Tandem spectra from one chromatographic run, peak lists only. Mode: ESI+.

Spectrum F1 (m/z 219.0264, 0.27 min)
strong (>30%): 82.945
medium (5-30%): 90.977 159.051 177.061 85.028 116.986 98.975 62.982
weak (<5%): 80.948 162.050 134.996 87.977

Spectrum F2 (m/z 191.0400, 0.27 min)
strong (>30%): 191.040
medium (5-30%): 173.030 62.982
weak (<5%): 80.948 144.113

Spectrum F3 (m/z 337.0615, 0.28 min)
strong (>30%): 337.061 204.024
medium (5-30%): 132.003 279.056 203.077 175.045 138.052 217.056 247.066 221.087 146.019 233.051 178.009
weak (<5%): 80.948 261.046 164.029 62.982 160.034 235.066 189.061 221.053 265.065 182.043 134.019 72.081 162.050 82.945 77.969

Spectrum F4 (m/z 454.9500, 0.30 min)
strong (>30%): 396.991 80.948
medium (5-30%): 418.981 397.993 96.922 454.949 408.984

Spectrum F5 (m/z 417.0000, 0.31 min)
strong (>30%): 381.025 199.990
medium (5-30%): 80.948 359.044 323.020 255.033 382.030
weak (<5%): 381.075 269.048

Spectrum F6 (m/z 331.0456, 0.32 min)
strong (>30%): 287.055 243.065 225.055 331.048 56.965 269.044 305.065
medium (5-30%): 199.075 261.076 164.023 125.107 217.086 142.017 201.054 231.065 200.023 288.058 144.033 72.960 181.065 251.034 130.018 160.028 172.028 197.060 128.002 182.034 146.012

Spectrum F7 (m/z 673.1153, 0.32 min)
strong (>30%): 337.062 315.079 381.026
medium (5-30%): 204.024 199.991
weak (<5%): 359.045 217.056 338.064

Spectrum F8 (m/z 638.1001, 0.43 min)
strong (>30%): 160.061 293.099 132.066
weak (<5%): 72.012

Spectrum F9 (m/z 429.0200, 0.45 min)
strong (>30%): 331.045 287.055
medium (5-30%): 243.065 225.056 305.066 269.044
weak (<5%): 56.965 349.056 261.076 164.023 251.034 199.076

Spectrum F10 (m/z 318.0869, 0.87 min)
strong (>30%): 318.087
medium (5-30%): 120.912 79.931 69.962

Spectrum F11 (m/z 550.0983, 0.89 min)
strong (>30%): 188.070 205.098
medium (5-30%): 146.060 302.021
weak (<5%): 346.010 188.017 112.100 453.788 327.755 340.361 157.074 87.921

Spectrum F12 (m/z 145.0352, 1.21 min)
strong (>30%): 122.019
medium (5-30%): 118.065 84.960 97.008
weak (<5%): 102.970

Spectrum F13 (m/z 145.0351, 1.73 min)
strong (>30%): 122.019
medium (5-30%): 84.960 97.008
weak (<5%): 102.970

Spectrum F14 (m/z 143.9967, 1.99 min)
strong (>30%): 84.960 122.019 120.023
medium (5-30%): 102.970 97.008 120.981
weak (<5%): 102.013

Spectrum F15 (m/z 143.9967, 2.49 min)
strong (>30%): 84.960 122.019 120.023
medium (5-30%): 97.007 102.970 120.981
weak (<5%): 78.997

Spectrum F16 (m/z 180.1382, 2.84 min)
strong (>30%): 56.965 180.138 116.002 97.991 134.012 116.972
medium (5-30%): 152.023
weak (<5%): 156.970 139.988 113.964 140.068 131.975

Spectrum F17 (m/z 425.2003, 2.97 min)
strong (>30%): 425.200 365.168
medium (5-30%): 322.161
weak (<5%): 328.914 134.067

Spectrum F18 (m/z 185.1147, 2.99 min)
strong (>30%): 84.960 185.115
medium (5-30%): 162.008 102.970 143.997
weak (<5%): 55.956 55.006 59.006

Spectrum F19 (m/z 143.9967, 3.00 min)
strong (>30%): 122.019 84.960 120.023
medium (5-30%): 102.970 97.008 120.981

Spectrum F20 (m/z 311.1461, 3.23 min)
strong (>30%): 251.136 311.142
medium (5-30%): 208.132 251.159 71.901
weak (<5%): 64.955

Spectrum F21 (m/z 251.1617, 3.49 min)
strong (>30%): 251.161
medium (5-30%): 50.995

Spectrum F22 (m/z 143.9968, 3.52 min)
strong (>30%): 122.019 84.960 120.024
medium (5-30%): 97.008 102.970 79.018 88.023 120.981 121.966 60.958 78.997

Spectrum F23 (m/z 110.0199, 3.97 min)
strong (>30%): 87.004
medium (5-30%): 96.009 67.055
weak (<5%): 77.999

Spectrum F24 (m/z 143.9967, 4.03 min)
strong (>30%): 122.019 84.960 120.023
medium (5-30%): 97.008 102.970 88.076 120.981 121.966 60.958
weak (<5%): 79.018

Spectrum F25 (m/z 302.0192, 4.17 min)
strong (>30%): 112.100
medium (5-30%): 70.065 90.948 72.938 71.929 243.006 132.945 84.960 302.021 130.966 99.948
weak (<5%): 157.006 117.958 114.935 116.951 97.076 148.977 256.883 58.066 91.912 162.814

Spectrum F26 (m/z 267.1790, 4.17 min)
strong (>30%): 267.179
medium (5-30%): 207.146 83.022 225.112
weak (<5%): 149.971

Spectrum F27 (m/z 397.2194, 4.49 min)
strong (>30%): 397.218
medium (5-30%): 81.070
weak (<5%): 57.929 54.026

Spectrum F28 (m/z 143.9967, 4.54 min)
strong (>30%): 122.019 84.960 120.023
medium (5-30%): 121.966 97.008 79.018 88.023 102.970 60.958 120.981
weak (<5%): 62.929

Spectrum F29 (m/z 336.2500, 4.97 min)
strong (>30%): 336.251
medium (5-30%): 105.070 304.227 173.868 289.031 276.712 221.778 177.068

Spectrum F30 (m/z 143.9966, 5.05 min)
strong (>30%): 122.019 121.966 84.960 120.023
medium (5-30%): 79.018 88.023 102.970 97.007 62.929 120.965 60.958 103.956
weak (<5%): 120.981

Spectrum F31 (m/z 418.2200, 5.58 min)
strong (>30%): 119.085 120.089
medium (5-30%): 121.092 140.037

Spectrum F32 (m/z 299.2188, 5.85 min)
strong (>30%): 299.219
medium (5-30%): 282.279 112.099 70.065 192.828 287.016
weak (<5%): 81.984 66.918

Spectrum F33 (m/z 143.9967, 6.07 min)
strong (>30%): 121.966 79.018 122.019 84.960 88.023
medium (5-30%): 120.023 62.930 97.008 120.965 60.958 102.970 56.965 70.013 103.956
weak (<5%): 120.980 73.065

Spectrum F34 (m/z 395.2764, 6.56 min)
strong (>30%): 395.276
medium (5-30%): 255.877 251.294 115.151
weak (<5%): 50.925 67.020

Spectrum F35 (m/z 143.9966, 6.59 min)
strong (>30%): 121.966 79.018 122.019 88.023 84.960
medium (5-30%): 62.929 120.965 103.956 102.970 120.024
weak (<5%): 97.008 56.965 60.958 70.013 120.981

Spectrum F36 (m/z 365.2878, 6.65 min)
strong (>30%): 365.288
medium (5-30%): 83.021 119.113 192.965 110.050 174.219 67.068 68.978

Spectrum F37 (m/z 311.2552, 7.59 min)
strong (>30%): 311.255
medium (5-30%): 109.101 69.070 95.086 151.147 191.973 151.003 159.969 135.117 268.875 298.100 123.116

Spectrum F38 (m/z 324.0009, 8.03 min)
strong (>30%): 264.988
medium (5-30%): 324.000 198.954 196.998 158.959 212.969 196.938 181.950 238.002 195.967 251.980 112.930 182.995 282.998 239.008
weak (<5%): 107.058 200.970 80.948

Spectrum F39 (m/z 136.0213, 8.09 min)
strong (>30%): 136.021
weak (<5%): 107.086 121.088 109.076 93.070 70.942 91.054 95.060

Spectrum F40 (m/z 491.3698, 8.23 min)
strong (>30%): 491.370
medium (5-30%): 57.070 379.168 211.070 227.203 80.948 167.892 64.978

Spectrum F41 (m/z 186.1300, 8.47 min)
strong (>30%): 186.128
medium (5-30%): 88.021 122.964
weak (<5%): 120.965 145.980 121.967 83.865 102.874

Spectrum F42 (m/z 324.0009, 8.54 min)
strong (>30%): 264.988
medium (5-30%): 198.954 324.000 196.998 282.998 80.948 239.009 107.058 196.939 181.953 112.930 158.959 184.887 274.055
weak (<5%): 114.893 131.944 112.939

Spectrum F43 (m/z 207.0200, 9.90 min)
strong (>30%): 115.964 133.975
medium (5-30%): 184.001 165.990 156.991

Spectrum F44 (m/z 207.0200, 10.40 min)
strong (>30%): 115.964 133.975
medium (5-30%): 184.001 165.990
weak (<5%): 116.972 156.991

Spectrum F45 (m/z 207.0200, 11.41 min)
strong (>30%): 115.964 133.975
medium (5-30%): 184.001 165.991 116.972

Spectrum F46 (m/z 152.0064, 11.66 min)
strong (>30%): 88.004 97.009
medium (5-30%): 115.964 100.014 111.020 138.980 133.974 98.007 89.002 109.019
weak (<5%): 78.999

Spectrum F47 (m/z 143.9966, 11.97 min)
strong (>30%): 79.018 84.960 121.966 88.023 122.019
medium (5-30%): 120.965 102.970 70.013 56.965 120.023 62.929 60.958 97.007 120.981 103.955 61.928 116.972
weak (<5%): 119.968 118.967

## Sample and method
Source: Homo sapiens
Acquired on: Q Exactive
Sampling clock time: 8:05
Extract: methanol-water (4:1)
Time: Visit1
Material: blood plasma
Method: C18 positive mode Q Exactive
Clinical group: healthy baseline
Title: ONR Primary - Human-Plasma
Repository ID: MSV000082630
